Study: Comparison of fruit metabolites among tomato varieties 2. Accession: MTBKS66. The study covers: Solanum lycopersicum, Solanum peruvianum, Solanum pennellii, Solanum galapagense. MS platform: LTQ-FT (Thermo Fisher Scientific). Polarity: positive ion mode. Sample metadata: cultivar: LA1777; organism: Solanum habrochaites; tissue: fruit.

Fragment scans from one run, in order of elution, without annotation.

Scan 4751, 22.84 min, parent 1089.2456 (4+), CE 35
1413.760:100 1060.663:28 1376.107:28 1051.708:22 1056.261:22 1370.231:21 1407.722:20 1053.597:16 1049.291:16 1402.099:10 1021.113:9 1370.969:9 1353.552:7 1328.824:7 1340.809:6 1327.162:6 1364.468:6 1349.981:5 1024.295:5 1342.679:5 1045.197:5 1047.039:5

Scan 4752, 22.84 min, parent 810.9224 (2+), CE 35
736.994:100 736.281:97 680.025:87 788.012:33 1164.472:30 666.014:28 1165.578:20 793.213:17 722.387:14 1221.466:14 1065.395:12 723.047:12 994.394:11 680.880:10 1066.489:7 794.116:7 801.718:6 1222.504:6 727.598:5 728.421:5 308.279:5 995.489:4

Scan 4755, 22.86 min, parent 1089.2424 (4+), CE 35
1414.224:100 1376.389:37 1408.224:28 1056.693:24 1061.133:22 1370.971:15 1051.999:11 1364.907:10 1045.198:10 1377.088:10 1347.560:9 1060.313:8 1370.095:8 1047.921:8 1053.792:8 1415.029:7 1049.353:7 1328.771:6 1381.173:6 1362.294:6 1359.815:6 1011.185:6

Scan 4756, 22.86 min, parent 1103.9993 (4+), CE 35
1433.333:100 1395.476:40 1070.851:34 1427.334:22 1075.070:19 1063.975:19 1059.353:12 1389.977:12 1066.220:12 1068.292:11 1432.668:11 1061.929:9 1383.977:9 1378.041:9 1428.146:8 1075.770:8 1042.730:7 1421.644:7 1378.868:6 1374.466:6 1025.832:5 1066.864:5

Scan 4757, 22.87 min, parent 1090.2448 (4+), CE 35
1414.672:100 1377.132:32 1408.917:25 1056.790:21 1061.158:14 1049.914:9 1054.118:8 1371.534:8 1376.456:8 1045.734:7 1370.836:7 1403.417:7 1028.533:5 1052.436:5 1364.792:5 1360.206:5 1380.934:5 1361.833:5 1033.278:4 1061.919:4 1048.007:4 1024.160:4

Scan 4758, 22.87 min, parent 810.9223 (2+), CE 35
736.953:100 736.279:91 679.804:51 680.462:42 788.066:33 1164.528:28 722.484:22 666.071:20 1165.523:19 1065.484:13 1221.542:13 727.882:12 793.157:10 994.449:9 801.516:7 1222.554:7 1066.584:6 788.916:6 793.764:6 555.229:5 671.270:5 456.331:4

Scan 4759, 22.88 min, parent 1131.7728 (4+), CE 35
1470.859:100 1103.674:42 1432.902:42 1099.198:36 1464.742:31 1094.503:22 1427.702:22 1096.346:21 1433.545:20 1395.355:18 1091.901:16 1066.231:12 1103.002:12 1413.968:10 1415.062:10 1465.627:10 1458.911:9 1075.168:9 1470.221:9 1378.270:9 1410.721:8 1095.492:8

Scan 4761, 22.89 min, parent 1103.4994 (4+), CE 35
1433.216:100 1075.190:34 1070.715:27 1395.349:22 1427.387:20 1066.356:17 1068.096:15 1389.804:10 1063.759:8 1357.643:6 1067.096:6 1414.875:5 1062.363:5 1419.643:5 1348.227:4 1421.603:4 1383.859:4 1388.736:4 1059.967:4 1055.171:3 1064.427:3 1412.244:3

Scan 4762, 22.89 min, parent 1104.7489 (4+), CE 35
1433.861:100 1071.471:37 1075.656:31 1395.842:24 1427.714:17 1066.893:15 1064.416:11 1390.539:10 1068.610:9 1062.408:9 1396.478:9 1428.409:8 1421.817:7 1389.725:7 1059.910:6 1038.344:6 1433.248:5 1042.993:5 1070.719:5 1394.597:5 1422.576:5 1384.379:4

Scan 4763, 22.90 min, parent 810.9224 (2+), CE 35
736.329:100 680.061:98 736.971:95 788.070:30 722.635:30 1164.498:30 666.006:22 1221.527:17 1165.549:16 1065.395:16 793.154:14 727.640:11 1222.562:7 801.656:7 794.027:6 994.424:5 1066.484:5 995.437:4 456.296:4 308.183:3 1166.617:3 666.831:3

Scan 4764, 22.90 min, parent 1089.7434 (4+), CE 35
1414.105:100 1376.516:44 1056.356:25 1054.050:23 1061.243:21 1338.978:13 1408.021:12 1354.193:12 1408.761:12 1049.665:10 1051.500:9 1370.917:8 1060.588:8 1057.067:7 1021.330:7 1052.374:7 1379.772:7 1317.924:7 1363.951:7 1415.043:6 1342.785:6 1399.095:5

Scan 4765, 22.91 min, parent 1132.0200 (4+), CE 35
1470.531:100 1471.187:94 1103.297:90 1098.955:78 1432.753:64 1096.231:58 1465.156:43 1094.678:38 1427.007:38 1433.410:38 1091.859:36 1421.283:23 1395.314:19 1415.443:15 1389.415:13 1464.500:13 1427.916:13 1341.544:12 1414.265:12 1089.206:11 1417.926:11 1364.195:10
